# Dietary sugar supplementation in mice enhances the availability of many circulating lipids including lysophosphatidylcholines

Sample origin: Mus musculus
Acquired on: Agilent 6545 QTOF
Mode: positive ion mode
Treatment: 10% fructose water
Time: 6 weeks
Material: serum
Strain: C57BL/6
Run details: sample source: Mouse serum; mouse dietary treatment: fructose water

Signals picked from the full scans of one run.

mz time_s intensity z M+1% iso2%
972.9 1442 8.1e4 1 61 17
929.8 1442 5.8e3 1 39 -
175.1 1443 5.9e3 1 18 -
287.3 1443 1.8e3 1 24 -
714.6 1443 2.0e6 1 52 14
369.4 1443 7.3e5 1 27 3
161.1 1443 1.1e4 1 13 17
697.6 1443 9.6e3 1 50 11
928.8 1443 7.1e3 - - -
243.2 1443 4.0e3 1 22 -
257.2 1443 3.2e3 - - -
998.9 1443 3.1e3 1 72 -
741.6 1443 3.0e3 1 54 15
259.2 1443 2.3e3 - - -
233.2 1443 1.8e3 - - -
215.2 1444 2.8e3 1 20 -
203.2 1444 2.1e3 1 20 -
189.2 1444 2.0e3 - - -
219.2 1444 2.0e3 1 22 -
229.2 1444 2.0e3 - - -
201.2 1444 1.9e3 1 21 -
217.2 1444 2.2e3 1 21 -
247.2 1444 2.1e3 1 24 24
381.4 1446 2.6e3 1 27 -
719.6 1446 4.2e4 1 44 10
735.5 1447 1.9e3 1 55 23
702.6 1448 1.3e4 1 51 11
890.8 1449 4.5e3 1 62 20
864.8 1449 1.9e3 1 63 23
664.6 1449 6.0e4 1 41 8
669.6 1449 2.4e3 1 51 -
383.4 1450 9.7e3 1 29 5
690.6 1451 1.2e6 - - -
728.6 1451 2.3e4 1 49 11
261.3 1453 2.6e3 1 22 -
221.2 1453 2.3e3 1 19 -
673.6 1453 5.1e4 1 45 9
175.1 1453 1.5e4 1 18 9
257.2 1453 8.6e3 1 22 -
215.2 1453 7.4e3 1 16 -
203.2 1453 5.9e3 1 16 -
247.2 1453 5.4e3 1 20 17
287.3 1453 4.9e3 1 23 -
229.2 1453 4.7e3 1 24 22
201.2 1453 4.7e3 - - -
217.2 1453 4.5e3 1 17 -
305.2 1453 4.0e3 1 25 -
165.2 1453 3.7e3 1 19 -
386.4 1453 3.4e3 1 29 -
313.3 1453 2.2e3 1 29 -
690.6 1454 3.1e6 1 54 12
369.4 1454 2.0e6 1 28 3
1041.9 1454 9.4e3 1 82 26
219.2 1454 4.7e3 1 22 -
189.2 1454 4.6e3 1 18 20
233.2 1454 4.5e3 1 20 -
205.2 1454 2.9e3 1 16 -
179.2 1454 2.9e3 1 17 -
207.2 1454 2.1e3 1 24 -
235.2 1454 2.0e3 1 17 -
161.1 1454 2.7e4 1 14 12
717.6 1454 1.1e4 1 34 8
243.2 1454 9.6e3 1 20 22
259.2 1454 5.9e3 1 22 -
273.3 1454 3.6e3 1 29 18
159.1 1454 2.0e3 - - -
193.2 1455 3.9e3 - - -
151.1 1455 2.9e3 - - -
904.8 1458 2.8e4 1 62 16
878.8 1458 1.6e4 1 56 15
974.9 1458 1.2e4 1 61 20
948.9 1458 7.6e3 1 63 21
930.9 1458 7.1e3 1 70 22
1000.9 1458 2.9e3 1 69 -
962.9 1458 2.4e3 1 65 -
852.8 1458 2.2e3 1 51 16
695.6 1459 2.2e4 1 43 9
988.9 1459 3.3e3 1 69 25
1368.2 1459 3.0e3 1 105 -
716.6 1460 1.8e4 - - -
742.7 1460 1.1e4 1 55 14
678.6 1460 2.0e3 1 49 -
705.6 1461 1.0e4 - - -
397.4 1461 4.1e3 1 33 -
709.6 1462 6.0e3 1 47 13
704.6 1463 1.6e5 1 46 8
383.4 1463 9.5e4 1 24 3
305.2 1464 3.1e3 1 21 -
672.6 1464 2.1e3 - - -
675.6 1464 5.8e3 1 52 12
667.6 1465 6.9e5 - - -
640.6 1465 1.3e4 1 39 11
189.2 1465 2.8e3 1 15 -
991.9 1465 1.9e3 1 87 28
649.6 1466 5.5e3 1 44 13
229.2 1466 3.3e3 1 20 20
203.2 1466 3.2e3 1 21 -
287.3 1466 3.2e3 1 21 -
666.6 1466 1.7e6 1 48 11
369.4 1466 1.2e6 1 27 3
1017.9 1466 2.8e4 1 74 22
161.1 1466 1.6e4 1 14 14
257.2 1466 5.2e3 - - -
215.2 1466 4.1e3 1 18 -
259.2 1466 3.8e3 1 23 -
219.2 1466 2.6e3 1 20 -
205.2 1466 2.1e3 1 20 -
175.1 1467 8.5e3 1 18 13
243.2 1467 6.6e3 1 17 23
386.4 1467 4.0e3 1 29 -
247.2 1467 3.3e3 1 24 15
217.2 1467 2.9e3 1 18 -
201.2 1467 2.6e3 1 20 -
273.3 1467 2.6e3 1 20 -
193.2 1467 2.5e3 - - -
165.2 1467 2.1e3 - - -
179.2 1467 2.0e3 - - -
233.2 1467 2.6e3 1 26 -
1320.2 1469 2.6e3 1 99 -
671.6 1470 5.0e3 1 46 -
692.6 1471 2.1e5 1 47 8
932.9 1472 2.2e3 1 66 26
906.9 1472 1.8e3 1 58 -
718.7 1472 4.5e4 1 46 11
397.4 1472 2.4e4 1 29 4
697.6 1472 5.5e3 1 48 14
723.6 1473 2.2e3 1 53 19
654.6 1477 2.1e3 1 42 15
680.6 1478 6.1e4 1 43 8
383.4 1478 4.9e4 1 23 4
685.6 1478 2.8e3 1 50 20
706.7 1479 4.4e3 1 56 17
694.7 1483 1.4e4 1 48 12
397.4 1483 1.3e4 1 29 5
890.9 1483 2.4e3 1 63 17
1324.2 1484 3.6e3 1 106 -
243.2 1485 3.1e3 1 21 24
668.6 1486 3.2e5 1 47 8
1020.0 1486 3.8e4 1 75 22
1319.2 1486 2.6e3 1 108 -
229.2 1486 1.8e3 - - -
369.4 1486 5.8e5 1 27 3
259.2 1486 2.2e3 1 17 -
161.1 1487 8.0e3 1 15 14
175.1 1487 4.3e3 1 20 13
257.2 1487 2.4e3 1 24 -
386.4 1487 2.3e3 1 30 -
203.2 1487 2.1e3 - - -
215.2 1487 1.9e3 1 22 -
642.6 1489 6.8e3 1 45 10
1298.2 1490 2.1e3 1 86 -
429.4 1492 2.2e3 1 37 -
918.9 1495 2.4e3 1 72 26
682.7 1496 5.3e3 1 51 12
962.9 1496 1.7e3 1 76 30
383.4 1496 1.4e4 1 29 -
892.9 1496 2.2e3 1 65 22
369.4 1509 1.1e4 1 24 5
890.9 1516 3.0e3 1 64 25
